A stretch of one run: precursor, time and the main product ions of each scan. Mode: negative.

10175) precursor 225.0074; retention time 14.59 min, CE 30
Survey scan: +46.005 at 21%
mz,INTENSITY
62.0916,34
124.0143,37
154.8065,30
155.9457,40
181.0079,48
208.9763,219
225.0074,1000

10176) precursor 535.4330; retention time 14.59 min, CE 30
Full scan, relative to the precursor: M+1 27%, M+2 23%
mz,INTENSITY
61.9873,1000
64.9310,660
222.9424,743
248.0134,851
338.0296,867
381.2872,873
392.1994,781
514.8741,970

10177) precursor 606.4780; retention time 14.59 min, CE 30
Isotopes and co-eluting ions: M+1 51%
mz,INTENSITY
61.9874,550
64.9163,235
69.0344,249
113.1465,226
201.1271,223
210.2661,1000
251.7165,235
279.7957,255
365.7996,235
418.3517,242
438.5302,267
575.1882,285
582.3706,251

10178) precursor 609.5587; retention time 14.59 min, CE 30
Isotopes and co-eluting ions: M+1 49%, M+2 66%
mz,INTENSITY
51.0342,299
81.1014,286
121.0142,327
134.9466,341
210.2467,577
210.2676,1000
221.2527,344
365.3124,321
442.1659,350

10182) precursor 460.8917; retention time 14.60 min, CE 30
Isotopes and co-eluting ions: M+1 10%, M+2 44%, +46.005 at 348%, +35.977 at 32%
mz,INTENSITY
98.1163,968
105.9785,786
162.1721,952
180.0341,822
203.0899,990
279.9931,810
335.1047,927
372.8951,814
453.9824,1000

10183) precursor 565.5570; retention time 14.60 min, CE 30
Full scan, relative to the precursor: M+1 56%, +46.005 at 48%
mz,INTENSITY
59.0128,1000
61.9806,219
72.0863,204
86.9929,219
108.0309,231
141.9276,204
186.0421,206
201.1513,257
203.0203,210
276.9712,246
284.7929,251
412.4702,227
535.5460,358
565.5581,461

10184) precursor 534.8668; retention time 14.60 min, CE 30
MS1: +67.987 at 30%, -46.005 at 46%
mz,INTENSITY
62.9274,805
84.0789,803
85.8923,795
131.1223,771
149.0869,902
178.2064,813
242.8123,836
286.0695,1000
297.7776,865
328.3759,801
357.4437,840
373.8983,787
411.1414,927
474.3555,984

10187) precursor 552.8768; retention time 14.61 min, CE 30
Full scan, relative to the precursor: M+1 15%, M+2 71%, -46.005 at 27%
mz,INTENSITY
59.0127,812
68.9630,677
91.0210,1000
91.9668,633
120.9676,640
201.1432,741
286.0555,638
343.1707,679
458.4712,683
502.3505,688

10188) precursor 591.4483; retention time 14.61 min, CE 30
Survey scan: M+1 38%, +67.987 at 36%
mz,INTENSITY
53.9022,805
164.7989,829
190.0546,996
373.8593,973
423.6763,1000
490.8034,830
500.9940,860
554.2080,814

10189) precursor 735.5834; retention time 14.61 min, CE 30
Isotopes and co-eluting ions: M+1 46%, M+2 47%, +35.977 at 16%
mz,INTENSITY
61.9856,859
64.9231,643
68.0952,627
75.9897,621
331.3670,710
342.0798,1000
381.2455,910
528.4506,658

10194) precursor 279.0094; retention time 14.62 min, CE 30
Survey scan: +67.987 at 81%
mz,INTENSITY
128.0092,1000
197.7639,40
232.9248,125

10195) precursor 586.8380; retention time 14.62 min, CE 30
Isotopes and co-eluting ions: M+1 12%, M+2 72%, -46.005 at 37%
mz,INTENSITY
155.8412,831
163.8279,939
287.3263,1000
526.0989,960

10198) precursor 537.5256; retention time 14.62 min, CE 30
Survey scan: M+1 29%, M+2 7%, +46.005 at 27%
mz,INTENSITY
59.0127,1000
61.9873,133
91.0214,102
120.9143,108
162.1378,124
239.8281,99
404.0211,115
476.4406,104
497.6046,110
507.5150,214
508.6150,98
537.5277,526

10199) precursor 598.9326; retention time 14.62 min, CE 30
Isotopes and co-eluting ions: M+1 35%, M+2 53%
mz,INTENSITY
52.9554,577
85.9247,609
115.9196,1000
126.0327,673
191.0615,570
242.8203,570
310.0666,636
401.3712,629
537.4708,830

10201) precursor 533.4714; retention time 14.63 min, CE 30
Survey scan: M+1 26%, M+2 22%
mz,INTENSITY
61.9873,355
95.0738,269
144.1303,270
155.8907,239
156.9988,248
184.0847,226
212.7708,803
212.7836,1000
247.2018,284
278.2579,263
359.1541,267
393.9737,275
440.8729,333
478.0242,302

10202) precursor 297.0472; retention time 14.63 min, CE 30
mz,INTENSITY
50.9881,131
52.0172,149
84.0730,162
94.8549,146
146.8743,182
174.0658,144
232.9239,251
255.1299,156
281.0161,249
297.0467,1000

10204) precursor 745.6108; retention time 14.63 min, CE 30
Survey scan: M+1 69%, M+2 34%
mz,INTENSITY
98.9216,121
133.0208,116
158.9748,142
170.8274,127
196.0016,134
202.7833,111
210.8683,609
210.8808,1000
274.1875,114
281.9829,123
333.2169,126
334.6943,111
512.7678,145
699.6078,125

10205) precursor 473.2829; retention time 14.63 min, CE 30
mz,INTENSITY
58.0779,42
61.9786,49
67.9314,43
180.9570,43
372.8292,52
399.1744,52
473.2823,1000

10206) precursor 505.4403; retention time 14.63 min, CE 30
mz,INTENSITY
66.1354,79
102.1360,77
105.0356,86
108.6555,81
137.7160,83
164.7475,81
177.3909,78
210.6329,153
210.6425,1000
302.5919,131
396.8740,88

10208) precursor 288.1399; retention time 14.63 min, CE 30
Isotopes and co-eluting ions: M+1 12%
mz,INTENSITY
53.9412,117
77.9523,128
110.1034,133
143.9899,139
173.1295,125
202.0299,292
212.9173,130
245.0853,1000

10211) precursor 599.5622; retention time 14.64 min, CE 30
mz,INTENSITY
57.8996,804
77.8765,648
82.9314,608
83.0402,612
91.0209,1000
91.8977,662
101.1233,630
116.9276,865
511.4962,657

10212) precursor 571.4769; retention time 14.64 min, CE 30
mz,INTENSITY
61.9106,790
61.9873,1000
62.0637,928
66.9221,755
91.0210,859
113.9604,880
212.1679,846
530.8253,888
565.2101,866

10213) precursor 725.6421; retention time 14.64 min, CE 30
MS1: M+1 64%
mz,INTENSITY
56.9754,671
62.0829,849
112.9843,791
169.9746,884
331.9206,810
333.0081,873
345.2896,784
402.7951,800
482.5181,1000
603.3599,775

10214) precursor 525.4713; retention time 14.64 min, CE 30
mz,INTENSITY
66.9615,133
67.9150,145
91.0210,680
97.8942,135
163.8557,141
172.8458,136
188.0168,136
192.9744,151
289.9201,159
417.1957,148
471.2892,146
479.5777,147
509.4393,1000
525.4773,205

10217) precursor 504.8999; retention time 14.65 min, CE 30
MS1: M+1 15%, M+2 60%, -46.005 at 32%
mz,INTENSITY
97.9191,709
152.0238,729
222.0729,760
244.7198,755
343.3060,1000
368.4178,866
425.2982,762
434.4464,742
443.4711,705
448.3912,800

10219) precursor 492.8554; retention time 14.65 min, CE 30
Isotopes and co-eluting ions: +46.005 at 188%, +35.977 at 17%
mz,INTENSITY
61.9870,793
62.0295,752
94.0990,827
157.0314,765
162.1692,875
266.3325,820
431.3838,1000

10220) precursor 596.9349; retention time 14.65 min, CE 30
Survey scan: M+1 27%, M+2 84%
mz,INTENSITY
101.0111,815
141.8140,664
162.1527,1000
211.1621,880
238.9409,798
318.8885,788
470.4334,793

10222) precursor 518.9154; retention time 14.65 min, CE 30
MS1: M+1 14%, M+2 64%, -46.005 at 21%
mz,INTENSITY
53.8158,79
62.4955,67
68.2621,73
70.1906,64
80.6801,72
106.5589,74
149.5913,64
210.6265,1000
237.6326,98
292.2583,80
302.5876,77
302.6049,227
342.3507,76
481.9482,78

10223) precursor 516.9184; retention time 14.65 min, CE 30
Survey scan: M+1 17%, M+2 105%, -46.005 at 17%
mz,INTENSITY
72.0652,874
198.9033,949
465.2530,888
488.2555,1000

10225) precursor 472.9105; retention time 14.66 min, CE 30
mz,INTENSITY
74.9989,72
127.1309,84
147.0387,97
185.8147,74
210.7886,1000
250.0078,82

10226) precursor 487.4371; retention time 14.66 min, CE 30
mz,INTENSITY
148.1044,692
181.0173,649
210.7834,1000
331.7139,726
374.7256,778
459.6681,826

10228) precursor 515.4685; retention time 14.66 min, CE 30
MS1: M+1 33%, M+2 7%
mz,INTENSITY
50.9176,189
106.9272,186
117.9922,195
142.0436,176
162.1682,213
198.2309,170
205.1438,185
212.8380,1000
212.8508,254
261.2599,181
333.9874,205
342.7046,172
408.0282,185
412.3810,203

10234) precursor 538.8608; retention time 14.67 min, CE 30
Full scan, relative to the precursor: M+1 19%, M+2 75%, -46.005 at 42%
mz,INTENSITY
59.0127,1000
61.9872,534
91.0210,751
258.0531,662
477.4137,587

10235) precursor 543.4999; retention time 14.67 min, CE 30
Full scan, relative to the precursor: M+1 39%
mz,INTENSITY
129.0932,725
139.1279,865
148.0698,783
278.7826,842
278.9645,771
294.9175,825
418.0579,866
499.7032,1000
526.7383,854

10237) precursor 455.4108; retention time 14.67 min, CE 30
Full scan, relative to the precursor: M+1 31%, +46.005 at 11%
mz,INTENSITY
59.0129,100
113.1129,70
131.8669,73
210.8838,182
210.8958,782
259.1805,71
295.9128,67
296.0772,68
399.3189,78
409.4077,67
455.4108,1000

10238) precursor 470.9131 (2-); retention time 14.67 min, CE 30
mz,INTENSITY
107.5673,340
112.7134,360
113.9408,361
114.1979,342
119.8239,308
210.1667,306
214.5664,735
214.5783,1000
234.7020,346
302.6047,499
379.3577,624
629.9035,320
664.5032,348
918.0601,347

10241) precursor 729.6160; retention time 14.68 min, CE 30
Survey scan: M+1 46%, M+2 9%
mz,INTENSITY
70.9016,562
279.2329,1000
280.2370,705
357.1093,552
423.2086,684
445.9314,560
600.5063,639

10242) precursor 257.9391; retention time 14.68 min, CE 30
mz,INTENSITY
104.1159,16
128.0092,163
158.0091,16
171.9558,26
185.9361,18
237.9511,16
257.9390,1000

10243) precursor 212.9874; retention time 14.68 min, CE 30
mz,INTENSITY
54.9920,42
93.0332,42
112.9844,86
118.9232,365
128.0092,1000
152.9849,53
166.9931,71
168.9886,430

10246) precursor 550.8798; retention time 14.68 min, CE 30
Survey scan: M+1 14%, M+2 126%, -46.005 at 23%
mz,INTENSITY
214.9088,951
379.2729,829
392.7680,1000
439.0221,910

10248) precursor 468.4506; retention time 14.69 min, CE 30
mz,INTENSITY
59.0128,684
294.2178,91
298.1996,101
298.9893,91
311.7110,99
312.7921,109
370.8092,99
424.4240,438
438.4394,578
468.4499,1000

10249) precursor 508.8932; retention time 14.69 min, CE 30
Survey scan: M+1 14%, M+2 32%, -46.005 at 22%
mz,INTENSITY
59.0127,1000
64.9644,89
103.1045,101
210.7945,998
210.8073,344
220.1599,111
335.2676,99
404.3676,103
479.4826,373
504.5014,109

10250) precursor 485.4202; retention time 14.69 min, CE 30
mz,INTENSITY
61.9874,196
93.0166,383
93.9699,129
210.7950,172
210.7997,174
213.2511,132
267.9095,132
330.6737,162
407.3430,148
428.3817,139
485.4189,1000

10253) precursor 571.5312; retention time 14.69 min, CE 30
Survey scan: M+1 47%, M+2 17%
mz,INTENSITY
61.9872,1000
63.8972,652
68.8995,766
80.9574,812
334.9881,736
343.3733,804
394.4221,720

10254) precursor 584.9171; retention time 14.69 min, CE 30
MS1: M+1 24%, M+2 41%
mz,INTENSITY
100.9328,915
115.9197,1000
191.2032,670
222.2381,692
289.3061,576
374.1629,716

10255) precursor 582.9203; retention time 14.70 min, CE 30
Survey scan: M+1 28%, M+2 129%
mz,INTENSITY
85.8968,93
100.9326,122
115.9196,134
136.1135,103
158.9749,151
182.7993,80
198.1049,84
211.1542,1000
313.9149,92
394.1817,109
440.4084,84
509.2190,87
567.1293,101

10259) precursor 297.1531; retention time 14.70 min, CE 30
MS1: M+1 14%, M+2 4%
mz,INTENSITY
79.9147,8
101.1011,9
114.0268,10
149.0091,13
232.9243,11
253.1832,10
264.9844,12
281.0159,26
297.1530,1000

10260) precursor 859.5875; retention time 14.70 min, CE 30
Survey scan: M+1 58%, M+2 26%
mz,INTENSITY
92.1284,67
100.9326,677
115.9196,1000
150.9918,75
158.9747,984
268.8655,81
308.2683,92
330.0008,80

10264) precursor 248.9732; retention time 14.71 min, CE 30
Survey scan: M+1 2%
mz,INTENSITY
112.9846,12
248.9732,1000

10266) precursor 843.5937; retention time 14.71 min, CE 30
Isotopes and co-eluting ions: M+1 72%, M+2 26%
mz,INTENSITY
66.8965,134
93.8947,110
100.9326,796
115.9198,1000
158.9746,775
331.7474,123
354.7747,110
384.2347,123
389.7764,112
528.2545,128
603.9908,182
633.7068,145
699.9130,118
709.2009,119

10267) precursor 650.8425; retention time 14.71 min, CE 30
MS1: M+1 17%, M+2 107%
mz,INTENSITY
66.8866,357
86.8906,362
88.9796,375
100.9329,528
115.9197,1000
158.9749,430
163.9932,412
251.1709,379
251.1859,469
266.2791,392
272.1399,385
328.3242,355
547.3115,414
604.0446,359

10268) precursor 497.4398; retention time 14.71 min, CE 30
mz,INTENSITY
91.0209,479
143.0681,137
163.9923,140
172.0894,147
189.1183,167
191.0117,137
213.0457,132
223.8010,141
308.3351,164
438.8095,136
459.0966,164
462.9819,169
472.3252,140
481.4090,1000

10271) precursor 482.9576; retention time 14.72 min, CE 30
mz,INTENSITY
59.0128,714
70.0100,117
72.9920,136
75.0077,162
91.0209,125
129.0336,125
170.1145,110
212.1435,1000
262.8482,116
386.3631,146
452.4558,255
467.0194,120

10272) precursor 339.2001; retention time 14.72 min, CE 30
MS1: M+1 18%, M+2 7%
mz,INTENSITY
61.9982,23
153.8687,21
162.9106,23
167.0432,25
173.0744,24
290.9773,23
339.1999,1000

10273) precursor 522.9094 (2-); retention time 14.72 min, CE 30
mz,INTENSITY
142.6051,124
156.4225,146
210.4309,186
210.4397,1000
210.4526,825
302.5873,233
302.6074,249
388.6660,133
394.6296,130
493.4986,269
513.7836,143
532.0626,128
762.7159,123
835.4775,134

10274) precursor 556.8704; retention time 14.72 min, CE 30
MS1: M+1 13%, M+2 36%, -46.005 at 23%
mz,INTENSITY
64.0938,640
93.0166,1000
148.1775,741
162.0017,660
209.8123,576
271.2144,604
408.8158,602
456.4316,707
459.2080,704

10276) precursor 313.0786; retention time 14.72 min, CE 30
mz,INTENSITY
74.9897,58
91.0210,1000
93.0004,40
210.9756,192

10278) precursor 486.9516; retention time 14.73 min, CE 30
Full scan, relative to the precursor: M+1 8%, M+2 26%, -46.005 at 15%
mz,INTENSITY
51.5230,84
60.3592,92
68.6015,94
71.0780,92
77.8071,105
79.5083,82
172.7483,85
203.5154,81
210.9901,1000
231.4339,85
302.6045,314
421.6325,94

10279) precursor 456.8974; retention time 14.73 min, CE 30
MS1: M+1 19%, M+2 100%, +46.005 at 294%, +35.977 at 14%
mz,INTENSITY
90.0476,860
93.0166,1000
109.0063,752
437.3834,951

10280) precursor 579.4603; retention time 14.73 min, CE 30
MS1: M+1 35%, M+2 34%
mz,INTENSITY
50.0348,663
59.0127,1000
79.9344,844
113.1321,823
203.1527,712
292.9565,735
332.7169,874
423.3614,772

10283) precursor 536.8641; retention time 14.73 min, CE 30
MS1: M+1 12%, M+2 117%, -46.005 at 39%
mz,INTENSITY
59.0127,184
61.9889,82
109.9572,85
173.8525,88
210.2443,325
210.2572,1000
222.0212,84
364.2917,88

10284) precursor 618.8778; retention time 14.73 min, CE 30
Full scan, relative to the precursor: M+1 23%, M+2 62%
mz,INTENSITY
122.1542,747
158.9750,1000
237.7277,868
244.7592,821
291.9309,762
311.3223,738
326.3971,854
352.0782,856
489.4881,805

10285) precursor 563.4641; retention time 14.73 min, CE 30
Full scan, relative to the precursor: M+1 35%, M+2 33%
mz,INTENSITY
180.9309,75
187.0885,79
193.1452,78
210.8317,1000
210.8445,147
242.7726,85

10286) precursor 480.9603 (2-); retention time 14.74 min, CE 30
mz,INTENSITY
96.6804,112
123.4845,113
144.2366,117
195.1947,110
210.8363,132
214.5697,370
214.5815,151
228.9444,119
302.6018,151
409.3100,239
451.4520,1000
671.4281,125
776.2719,128
898.8483,119

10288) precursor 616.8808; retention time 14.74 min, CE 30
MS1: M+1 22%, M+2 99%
mz,INTENSITY
74.0447,1000
115.1352,851
144.1702,906
227.2226,868
241.0362,901
338.1531,918

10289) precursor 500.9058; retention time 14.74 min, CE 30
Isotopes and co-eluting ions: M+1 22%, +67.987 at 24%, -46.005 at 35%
mz,INTENSITY
93.0167,479
122.9189,445
210.2130,457
210.7571,1000
233.0764,544
284.3230,437

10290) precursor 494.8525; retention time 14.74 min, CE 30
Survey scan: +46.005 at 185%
mz,INTENSITY
59.0128,840
61.9719,94
211.1938,1000
211.2128,130
271.1250,97
451.4524,316
465.4670,314

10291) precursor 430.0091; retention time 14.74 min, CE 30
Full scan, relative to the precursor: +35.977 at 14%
mz,INTENSITY
128.0092,1000
159.0485,74
197.1057,94
258.9679,79
279.0099,113
383.0288,95
388.2837,103

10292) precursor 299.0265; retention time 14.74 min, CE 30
mz,INTENSITY
176.8589,167
205.8242,152
227.7763,176
269.2487,156
282.9954,544
299.0268,1000

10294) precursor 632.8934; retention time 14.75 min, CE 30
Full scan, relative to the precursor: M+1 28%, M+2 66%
mz,INTENSITY
98.0112,83
115.9194,123
129.9288,73
210.2208,494
210.2332,1000
286.1198,85
356.0048,97
390.1016,83

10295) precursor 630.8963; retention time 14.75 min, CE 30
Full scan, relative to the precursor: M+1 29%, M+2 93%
mz,INTENSITY
56.0877,311
63.0228,334
72.8767,338
105.8550,325
115.9196,1000
125.9407,357
158.9742,599
170.1391,376
218.0226,362
301.9097,364
364.1870,368
595.0317,422

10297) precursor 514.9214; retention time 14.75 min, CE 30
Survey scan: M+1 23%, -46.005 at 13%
mz,INTENSITY
56.4113,186
68.7592,159
72.9876,166
127.4163,168
174.1312,162
213.4001,1000
302.5959,342
423.7784,169

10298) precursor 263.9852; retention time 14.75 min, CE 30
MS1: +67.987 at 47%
mz,INTENSITY
50.0005,40
50.0152,44
63.0105,47
83.9486,51
111.8892,47
128.0092,1000
130.1225,50
191.9062,49
195.9847,78
213.9950,47

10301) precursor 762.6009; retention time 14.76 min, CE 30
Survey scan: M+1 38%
mz,INTENSITY
61.9872,1000
105.9906,50
210.2463,421
210.2590,299
210.2681,47

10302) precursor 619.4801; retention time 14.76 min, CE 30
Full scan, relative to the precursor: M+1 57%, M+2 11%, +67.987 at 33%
mz,INTENSITY
68.0340,786
74.8862,946
146.0681,850
150.9884,1000
205.0227,860
215.2094,915
220.9237,833
298.2469,842
330.2234,722
339.8573,937
378.3269,753
410.7495,840
455.1744,884
481.1264,834

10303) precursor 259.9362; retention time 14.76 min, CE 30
mz,INTENSITY
56.0473,47
87.0320,47
155.1252,47
191.9458,58
204.8750,49
211.2440,96
211.2543,562
232.0417,54
259.9360,1000

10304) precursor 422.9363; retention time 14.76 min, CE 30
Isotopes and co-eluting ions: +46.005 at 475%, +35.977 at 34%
mz,INTENSITY
74.8749,871
159.0248,1000
211.2254,976
400.0659,897

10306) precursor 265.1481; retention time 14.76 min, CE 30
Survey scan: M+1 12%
mz,INTENSITY
72.9411,38
96.9591,129
111.9411,45
112.9845,35
265.1479,1000

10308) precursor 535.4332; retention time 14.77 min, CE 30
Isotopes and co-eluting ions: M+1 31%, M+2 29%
mz,INTENSITY
58.0755,486
101.1392,421
114.8411,407
160.8862,464
226.9488,521
379.8513,421
467.4431,1000
471.1065,679

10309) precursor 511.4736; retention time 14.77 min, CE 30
mz,INTENSITY
58.0071,150
59.0127,171
91.0211,233
166.9226,144
189.9559,140
205.7561,130
205.7990,147
281.9172,153
495.4228,274
511.4712,1000

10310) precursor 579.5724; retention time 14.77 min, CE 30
mz,INTENSITY
59.0128,1000
72.9548,468
86.0942,482
171.8379,569
522.9628,586
574.1627,755
579.5729,932

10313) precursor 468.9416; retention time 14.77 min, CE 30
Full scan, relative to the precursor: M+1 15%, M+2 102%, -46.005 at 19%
mz,INTENSITY
56.9757,243
57.8894,234
59.0127,1000
125.0643,205
169.1689,195
175.0415,215
247.8619,209
424.4242,244
438.4384,284
453.3763,324

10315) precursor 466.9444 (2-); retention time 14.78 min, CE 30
mz,INTENSITY
78.0364,84
87.0441,228
97.7642,92
108.4173,93
174.6985,93
213.8988,518
302.6073,132
423.4210,743
437.4363,1000
471.5046,93
543.2808,102
561.3085,96
652.8022,102
768.5525,104

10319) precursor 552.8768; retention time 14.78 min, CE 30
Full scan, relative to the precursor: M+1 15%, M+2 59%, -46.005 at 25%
mz,INTENSITY
59.0127,232
91.0209,142
133.0675,111
138.1540,96
210.8755,1000
217.0227,115
508.7985,111

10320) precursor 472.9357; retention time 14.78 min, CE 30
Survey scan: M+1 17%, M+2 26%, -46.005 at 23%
mz,INTENSITY
74.0764,895
137.0192,815
151.0167,815
300.9807,878
387.4208,1000

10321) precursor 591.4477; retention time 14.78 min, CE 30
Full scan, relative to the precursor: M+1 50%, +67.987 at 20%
mz,INTENSITY
52.9073,530
61.9873,717
95.0108,525
108.9955,534
170.9643,559
299.0659,584
523.5099,1000

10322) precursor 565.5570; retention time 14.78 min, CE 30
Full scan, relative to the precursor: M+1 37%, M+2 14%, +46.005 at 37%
mz,INTENSITY
53.0531,299
59.0128,1000
96.0639,240
108.9968,227
343.1642,291
388.9036,315
417.1956,262
428.2811,236
535.5466,322
565.5562,901

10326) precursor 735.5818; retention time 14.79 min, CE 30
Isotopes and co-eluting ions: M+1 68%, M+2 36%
mz,INTENSITY
173.0887,192
192.1247,218
203.9749,237
213.0941,1000
291.9091,220
538.4516,225
554.9505,290
697.0412,239

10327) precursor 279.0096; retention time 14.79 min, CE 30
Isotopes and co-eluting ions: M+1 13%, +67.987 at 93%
mz,INTENSITY
118.9235,44
125.0702,40
128.0092,1000
159.1688,42
232.9249,104

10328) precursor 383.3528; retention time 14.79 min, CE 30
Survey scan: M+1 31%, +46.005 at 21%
mz,INTENSITY
59.0128,453
99.9248,169
214.9796,141
214.9923,152
308.2257,129
314.1487,158
383.3536,1000

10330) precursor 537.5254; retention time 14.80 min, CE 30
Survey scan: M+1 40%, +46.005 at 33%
mz,INTENSITY
59.0127,1000
91.0208,105
295.0022,107
327.2939,126
335.1273,128
470.1561,112
507.5139,352
537.5258,765

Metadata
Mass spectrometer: Thermo Q Exactive HF-X Orbitrap
This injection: method: reversed phase C30, polarity switching; run type: pooled QC; sec fraction: QC Pool; sample source: Plasma VLDL Fraction; chromatography: Reversed phase; Thermo Accucore C30 (150 x 2.1 mm, 2.6 µm)
Dataset: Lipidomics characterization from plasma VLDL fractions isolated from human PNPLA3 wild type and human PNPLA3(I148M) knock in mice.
